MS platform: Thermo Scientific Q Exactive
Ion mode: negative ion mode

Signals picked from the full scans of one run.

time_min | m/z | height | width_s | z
16.73 | 104.035 | 4.9e4 | 5 | -
16.73 | 154.940 | 4.0e4 | 13 | -
16.74 | 155.065 | 5.9e4 | 7 | -
16.75 | 173.957 | 3.9e4 | 22 | -
16.78 | 147.022 | 5.1e4 | 24 | -
16.80 | 104.035 | 4.9e4 | 4 | -
16.83 | 146.909 | 4.4e4 | 4 | -
16.84 | 211.882 | 4.4e4 | 34 | -
16.84 | 147.023 | 3.9e4 | 4 | -
16.86 | 260.975 | 4.0e4 | 44 | -
16.87 | 148.970 | 5.2e4 | 79 | -
16.90 | 76.970 | 1.5e5 | 73 | -
16.97 | 104.035 | 3.6e4 | 5 | -
16.98 | 155.065 | 5.2e4 | 5 | -
16.98 | 154.940 | 4.8e4 | 9 | -
17.09 | 155.065 | 4.5e4 | 5 | -
17.11 | 147.022 | 4.4e4 | 7 | -
17.13 | 173.957 | 5.5e4 | 12 | -
17.14 | 155.065 | 4.8e4 | 4 | -
17.19 | 232.924 | 4.1e4 | 92 | -
17.20 | 173.032 | 6.8e4 | 3 | -
17.21 | 140.964 | 1.0e5 | 8 | -
17.21 | 154.940 | 4.9e4 | 11 | -
17.25 | 156.998 | 1.3e5 | 39 | -
17.25 | 157.006 | 5.4e4 | 131 | -
17.26 | 255.107 | 2.5e5 | 35 | -
17.26 | 141.070 | 9.8e4 | 4 | -
17.26 | 155.065 | 5.8e4 | 6 | -
17.26 | 155.063 | 4.8e4 | 9 | -
17.26 | 104.035 | 4.5e4 | 10 | -
17.27 | 145.042 | 1.0e5 | 4 | -
17.29 | 196.994 | 2.3e5 | 80 | -
17.29 | 320.047 | 1.6e5 | 76 | -
17.30 | 173.957 | 5.8e4 | 11 | -
17.31 | 145.042 | 1.6e5 | 6 | -
17.31 | 155.065 | 7.1e4 | 8 | -
17.31 | 369.198 | 5.2e4 | 24 | -
17.32 | 145.153 | 1.5e5 | 7 | -
17.32 | 173.176 | 9.4e4 | 8 | -
17.32 | 195.086 | 6.6e4 | 37 | -
17.32 | 398.123 | 4.5e4 | 38 | -
17.34 | 347.216 | 4.3e4 | 26 | -
17.34 | 178.059 | 3.8e4 | 38 | -
17.35 | 156.078 | 1.9e5 | 37 | -
17.38 | 141.070 | 8.9e4 | 17 | -
17.39 | 174.101 | 1.2e5 | 34 | 1
17.39 | 319.063 | 6.6e4 | 37 | -
17.39 | 173.957 | 5.7e4 | 15 | 1
17.40 | 76.970 | 1.8e5 | 35 | -
17.40 | 230.075 | 1.1e5 | 32 | 1
17.40 | 217.057 | 9.8e4 | 33 | -
17.40 | 258.082 | 8.8e4 | 37 | -
17.40 | 155.065 | 7.5e4 | 7 | -
17.40 | 131.035 | 6.8e4 | 6 | -
17.40 | 341.191 | 6.6e4 | 25 | -
17.41 | 145.043 | 1.8e5 | 6 | 1
17.41 | 140.964 | 9.3e4 | 8 | -
17.41 | 236.100 | 5.9e4 | 35 | -
17.41 | 154.940 | 4.8e4 | 8 | -
17.41 | 146.909 | 3.6e4 | 20 | -
17.42 | 185.090 | 4.3e4 | 31 | -
17.43 | 146.095 | 1.0e5 | 31 | -
17.44 | 141.069 | 8.1e4 | 4 | -
17.45 | 147.023 | 3.8e4 | 14 | -
17.47 | 227.101 | 2.8e5 | 33 | -
17.47 | 104.035 | 4.4e4 | 7 | -
17.48 | 145.042 | 1.8e5 | 7 | -
17.48 | 241.086 | 9.5e4 | 32 | 1
17.48 | 293.063 | 5.9e4 | 60 | -
17.48 | 146.908 | 4.1e4 | 9 | -
17.48 | 299.095 | 4.0e4 | 38 | -
17.50 | 140.963 | 8.8e4 | 9 | -
17.50 | 147.102 | 5.9e4 | 32 | -
17.50 | 248.072 | 4.0e4 | 54 | -
17.51 | 145.154 | 1.7e5 | 8 | -
17.51 | 173.176 | 8.1e4 | 9 | -
17.51 | 147.022 | 3.7e4 | 15 | -
17.54 | 104.035 | 3.8e4 | 20 | -
17.57 | 145.043 | 1.6e5 | 6 | -
17.57 | 140.964 | 8.7e4 | 5 | -
17.57 | 173.032 | 6.6e4 | 5 | -
17.58 | 141.071 | 8.5e4 | 8 | -
17.61 | 265.057 | 7.2e4 | 67 | -
17.62 | 145.042 | 1.3e5 | 6 | -
17.63 | 141.070 | 8.2e4 | 10 | -
17.63 | 173.176 | 6.4e4 | 8 | -
17.63 | 155.063 | 4.7e4 | 10 | -
17.64 | 271.081 | 5.8e4 | 54 | -
17.67 | 173.957 | 6.1e4 | 6 | -
17.68 | 76.970 | 1.7e5 | 56 | -
17.71 | 145.042 | 1.3e5 | 12 | -
17.71 | 140.963 | 8.0e4 | 10 | -
17.71 | 173.957 | 5.8e4 | 21 | -
17.75 | 145.154 | 1.1e5 | 7 | -
17.77 | 145.153 | 9.7e4 | 3 | -
17.79 | 145.043 | 9.9e4 | 6 | -
17.85 | 140.963 | 8.0e4 | 15 | -
17.85 | 154.940 | 4.7e4 | 24 | -
17.85 | 173.031 | 4.1e4 | 14 | -
17.86 | 279.997 | 4.7e4 | 119 | -
17.94 | 355.978 | 8.5e4 | 111 | -
17.97 | 141.070 | 7.0e4 | 10 | -
17.99 | 279.000 | 6.0e4 | 113 | -
18.00 | 145.042 | 7.3e4 | 14 | -
18.00 | 187.128 | 3.9e4 | 13 | -
18.05 | 173.957 | 4.3e4 | 22 | -
18.07 | 154.940 | 4.4e4 | 14 | -
18.11 | 140.964 | 6.4e4 | 14 | -
18.13 | 96.939 | 6.0e4 | 12 | -
18.17 | 247.990 | 2.4e5 | 80 | -
18.18 | 295.920 | 3.8e4 | 47 | -
18.19 | 97.000 | 6.1e4 | 20 | -
18.22 | 140.963 | 6.1e4 | 8 | -
18.22 | 145.043 | 5.6e4 | 22 | -
18.23 | 96.939 | 6.7e4 | 4 | -
18.33 | 214.131 | 4.4e4 | 12 | -
18.37 | 391.908 | 3.8e4 | 43 | -
18.39 | 154.941 | 4.0e4 | 5 | -
18.43 | 96.939 | 7.6e4 | 3 | -
18.46 | 315.927 | 5.1e4 | 48 | -
18.47 | 140.964 | 5.1e4 | 3 | -
18.47 | 154.941 | 4.0e4 | 3 | -
18.52 | 96.939 | 8.4e4 | 9 | -
18.52 | 154.940 | 4.6e4 | 7 | -
18.59 | 155.063 | 4.5e4 | 9 | -
18.64 | 97.000 | 8.8e4 | 9 | -
18.64 | 96.939 | 5.8e4 | 5 | -
18.67 | 96.939 | 8.8e4 | 6 | -
18.67 | 140.964 | 4.9e4 | 8 | -
18.67 | 154.940 | 4.5e4 | 8 | -
18.74 | 96.960 | 4.0e4 | 7 | -
18.76 | 140.964 | 4.6e4 | 9 | -
18.77 | 96.999 | 6.6e4 | 5 | -
18.78 | 154.941 | 4.1e4 | 9 | -
18.81 | 96.939 | 9.4e4 | 9 | -
18.86 | 97.000 | 9.4e4 | 9 | -
18.86 | 141.070 | 4.7e4 | 7 | -
18.86 | 155.063 | 4.5e4 | 9 | -
18.87 | 147.030 | 3.6e4 | 52 | -
18.92 | 97.000 | 8.0e4 | 6 | -
18.92 | 155.064 | 3.7e4 | 3 | -
18.93 | 96.960 | 5.5e4 | 5 | -
